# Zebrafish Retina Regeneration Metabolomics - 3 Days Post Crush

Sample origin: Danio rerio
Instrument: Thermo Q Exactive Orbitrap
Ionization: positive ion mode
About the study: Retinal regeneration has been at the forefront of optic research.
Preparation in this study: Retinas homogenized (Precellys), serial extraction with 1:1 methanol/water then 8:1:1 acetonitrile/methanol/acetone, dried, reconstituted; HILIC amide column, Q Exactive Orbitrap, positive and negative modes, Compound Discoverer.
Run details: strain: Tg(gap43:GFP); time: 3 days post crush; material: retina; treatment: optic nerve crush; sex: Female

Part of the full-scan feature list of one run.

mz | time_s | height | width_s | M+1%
163.133 | 14 | 5.6e5 | 7 | -
137.107 | 22 | 2.3e5 | 24 | -
122.099 | 34 | 2.7e5 | 6 | -
133.076 | 37 | 1.2e6 | 6 | -
536.165 | 38 | 1.9e5 | 4 | -
285.221 | 39 | 3.4e6 | 4 | -
266.149 | 39 | 3.4e6 | 5 | -
219.195 | 39 | 2.6e6 | 4 | -
318.191 | 39 | 2.6e6 | 3 | -
149.060 | 39 | 2.1e6 | 9 | -
279.159 | 39 | 1.8e6 | 4 | -
358.258 | 39 | 1.6e6 | 3 | -
81.070 | 39 | 1.5e6 | 5 | -
301.164 | 39 | 1.1e6 | 4 | -
161.096 | 39 | 1.1e6 | 3 | -
193.158 | 39 | 7.1e5 | 7 | -
153.127 | 39 | 6.0e5 | 12 | -
127.112 | 39 | 5.5e5 | 16 | -
158.154 | 40 | 3.2e6 | 5 | -
222.112 | 40 | 3.1e6 | 4 | -
136.039 | 40 | 2.7e6 | 4 | -
181.122 | 40 | 2.7e6 | 4 | -
94.065 | 40 | 2.3e6 | 4 | -
229.143 | 40 | 2.1e6 | 4 | -
163.075 | 40 | 1.8e6 | 7 | -
232.097 | 40 | 1.7e6 | 4 | -
211.133 | 40 | 1.4e6 | 10 | -
94.061 | 40 | 1.3e6 | 3 | -
121.028 | 40 | 1.2e6 | 5 | -
282.144 | 40 | 1.1e6 | 4 | -
329.005 | 40 | 9.3e5 | 7 | -
109.101 | 40 | 9.0e5 | 14 | -
213.148 | 40 | 7.9e5 | 12 | -
319.284 | 40 | 7.1e5 | 7 | -
118.065 | 40 | 6.0e5 | 8 | -
123.117 | 40 | 6.0e5 | 15 | -
221.153 | 40 | 5.0e5 | 23 | -
309.206 | 40 | 4.7e5 | 9 | -
196.097 | 41 | 3.3e6 | 5 | -
263.121 | 41 | 1.8e6 | 4 | -
150.055 | 41 | 1.8e6 | 6 | -
366.321 | 41 | 1.7e6 | 4 | -
92.050 | 41 | 1.7e6 | 5 | -
184.097 | 41 | 1.6e6 | 4 | -
172.169 | 41 | 1.4e6 | 5 | -
163.052 | 41 | 1.3e6 | 5 | -
171.138 | 41 | 1.2e6 | 8 | -
305.268 | 41 | 1.2e6 | 4 | -
291.253 | 41 | 9.7e5 | 4 | -
349.294 | 41 | 9.4e5 | 5 | -
106.065 | 41 | 7.2e5 | 6 | -
166.314 | 41 | 7.1e5 | 4 | -
87.719 | 41 | 6.9e5 | 9 | -
297.105 | 41 | 6.3e5 | 7 | -
87.718 | 41 | 6.2e5 | 5 | -
128.053 | 41 | 5.3e5 | 6 | -
246.052 | 41 | 5.3e5 | 4 | -
107.071 | 43 | 3.1e6 | 4 | -
211.108 | 43 | 2.7e6 | 5 | -
186.058 | 43 | 2.6e6 | 4 | -
173.081 | 43 | 2.5e6 | 7 | -
281.138 | 43 | 2.4e6 | 4 | -
396.332 | 43 | 2.4e6 | 4 | -
410.347 | 43 | 2.4e6 | 3 | -
148.039 | 43 | 2.0e6 | 5 | -
258.206 | 43 | 2.0e6 | 3 | -
239.081 | 43 | 2.0e6 | 5 | -
135.080 | 43 | 1.9e6 | 5 | -
135.068 | 43 | 1.6e6 | 5 | -
438.196 | 43 | 1.6e6 | 5 | -
277.083 | 43 | 1.5e6 | 4 | -
327.133 | 43 | 1.3e6 | 4 | -
281.110 | 43 | 1.1e6 | 4 | -
120.089 | 43 | 7.5e5 | 3 | -
278.138 | 43 | 7.5e5 | 5 | -
191.164 | 43 | 6.6e5 | 5 | -
277.201 | 43 | 4.3e5 | 8 | -
183.138 | 43 | 4.1e5 | 8 | -
211.169 | 43 | 4.0e5 | 7 | -
185.115 | 43 | 3.2e5 | 7 | -
129.091 | 43 | 2.8e5 | 21 | -
133.101 | 43 | 2.8e5 | 7 | -
454.373 | 44 | 2.5e6 | 3 | -
189.048 | 44 | 2.3e6 | 4 | -
279.093 | 44 | 2.0e6 | 6 | -
277.180 | 44 | 1.3e6 | 6 | -
228.196 | 44 | 1.2e6 | 7 | -
153.091 | 44 | 1.2e6 | 20 | -
239.127 | 44 | 9.5e5 | 10 | -
468.389 | 44 | 8.5e5 | 3 | -
252.123 | 44 | 7.4e5 | 7 | -
251.164 | 44 | 6.0e5 | 9 | -
125.096 | 44 | 5.9e5 | 10 | -
295.190 | 44 | 5.8e5 | 7 | -
139.112 | 44 | 5.8e5 | 17 | -
197.153 | 44 | 4.7e5 | 7 | -
335.183 | 44 | 4.0e5 | 7 | -
127.075 | 44 | 3.9e5 | 21 | -
143.070 | 44 | 3.7e5 | 10 | -
135.117 | 44 | 3.0e5 | 15 | -
181.059 | 45 | 2.0e6 | 4 | -
183.101 | 45 | 1.7e6 | 6 | -
158.118 | 45 | 1.6e6 | 3 | -
189.102 | 45 | 1.0e6 | 3 | -
290.159 | 45 | 8.7e5 | 5 | -
131.107 | 45 | 8.2e5 | 7 | -
99.081 | 45 | 7.4e5 | 6 | -
180.159 | 45 | 7.2e5 | 6 | -
142.123 | 45 | 6.6e5 | 7 | -
165.091 | 45 | 5.5e5 | 20 | -
512.415 | 45 | 5.4e5 | 4 | -
213.112 | 45 | 5.2e5 | 8 | -
383.219 | 45 | 4.8e5 | 5 | -
344.243 | 45 | 3.2e5 | 4 | -
172.079 | 46 | 2.4e6 | 4 | -
123.081 | 46 | 2.3e6 | 12 | -
128.107 | 46 | 2.0e6 | 5 | -
251.185 | 46 | 1.9e6 | 4 | -
300.180 | 46 | 1.7e6 | 4 | -
169.086 | 46 | 1.5e6 | 8 | -
484.384 | 46 | 1.4e6 | 3 | -
116.107 | 46 | 9.8e5 | 4 | -
97.065 | 46 | 6.3e5 | 14 | -
157.085 | 46 | 5.7e5 | 10 | -
304.175 | 46 | 5.5e5 | 7 | -
263.082 | 46 | 5.5e5 | 9 | -
295.226 | 46 | 5.3e5 | 7 | -
172.133 | 46 | 5.2e5 | 6 | -
209.153 | 46 | 4.8e5 | 8 | -
237.148 | 46 | 4.7e5 | 14 | -
130.086 | 46 | 4.5e5 | 8 | -
157.122 | 46 | 3.7e5 | 10 | -
216.196 | 47 | 2.2e6 | 3 | -
115.076 | 47 | 1.4e6 | 16 | -
210.087 | 47 | 1.3e6 | 7 | -
155.107 | 47 | 1.1e6 | 18 | -
216.105 | 47 | 9.4e5 | 3 | -
141.091 | 47 | 9.1e5 | 10 | -
327.073 | 47 | 7.1e5 | 7 | -
391.010 | 47 | 7.1e5 | 4 | -
101.060 | 47 | 6.9e5 | 12 | -
187.096 | 47 | 6.6e5 | 16 | -
111.081 | 47 | 5.1e5 | 13 | -
239.164 | 47 | 4.8e5 | 9 | -
195.101 | 47 | 4.1e5 | 15 | -
269.174 | 47 | 4.1e5 | 10 | -
143.107 | 47 | 3.9e5 | 10 | -
193.122 | 47 | 3.8e5 | 7 | -
348.201 | 47 | 3.5e5 | 10 | -
169.122 | 47 | 3.4e5 | 17 | -
271.154 | 47 | 3.3e5 | 7 | -
91.055 | 47 | 3.1e5 | 8 | -
149.096 | 47 | 3.1e5 | 13 | -
257.138 | 47 | 2.8e5 | 10 | -
182.071 | 48 | 1.8e6 | 6 | -
193.143 | 48 | 1.7e6 | 5 | -
124.046 | 48 | 1.2e6 | 7 | -
121.101 | 48 | 8.5e5 | 8 | -
139.075 | 48 | 7.9e5 | 20 | -
87.719 | 48 | 7.3e5 | 6 | -
196.091 | 48 | 6.1e5 | 4 | -
85.067 | 48 | 6.1e5 | 4 | -
285.169 | 48 | 4.5e5 | 8 | -
111.117 | 48 | 4.1e5 | 17 | -
208.169 | 48 | 4.1e5 | 8 | -
151.112 | 48 | 4.1e5 | 19 | -
613.305 | 48 | 3.8e5 | 4 | -
317.211 | 48 | 3.6e5 | 13 | -
148.095 | 48 | 3.1e5 | 15 | -
227.183 | 49 | 3.2e6 | 4 | -
209.074 | 49 | 2.4e6 | 3 | -
202.089 | 49 | 1.3e6 | 6 | -
201.112 | 49 | 6.0e5 | 10 | -
399.214 | 49 | 4.4e5 | 7 | -
281.174 | 49 | 3.5e5 | 14 | -
70.995 | 49 | 3.4e5 | 7 | -
242.175 | 49 | 3.4e5 | 7 | -
334.186 | 49 | 3.0e5 | 7 | -
70.049 | 49 | 2.9e5 | 8 | -
230.175 | 50 | 3.3e6 | 4 | -
197.117 | 50 | 2.0e6 | 4 | 22
215.128 | 50 | 1.7e6 | 5 | -
252.157 | 50 | 1.6e6 | 3 | -
232.154 | 50 | 1.1e6 | 3 | -
198.128 | 50 | 8.8e5 | 9 | -
109.065 | 50 | 3.6e5 | 14 | -
322.076 | 50 | 3.2e5 | 8 | -
273.169 | 50 | 3.0e5 | 9 | -
74.061 | 50 | 2.1e5 | 19 | -
198.149 | 51 | 3.3e6 | 5 | -
316.075 | 51 | 2.8e6 | 5 | -
165.112 | 51 | 1.5e6 | 6 | -
144.053 | 51 | 1.3e6 | 6 | -
140.073 | 51 | 1.3e6 | 6 | -
238.141 | 51 | 1.3e6 | 4 | -
228.159 | 51 | 1.2e6 | 4 | -
198.108 | 51 | 7.7e5 | 7 | -
198.069 | 51 | 7.6e5 | 6 | -
144.030 | 51 | 5.3e5 | 5 | -
264.973 | 51 | 5.1e5 | 7 | -
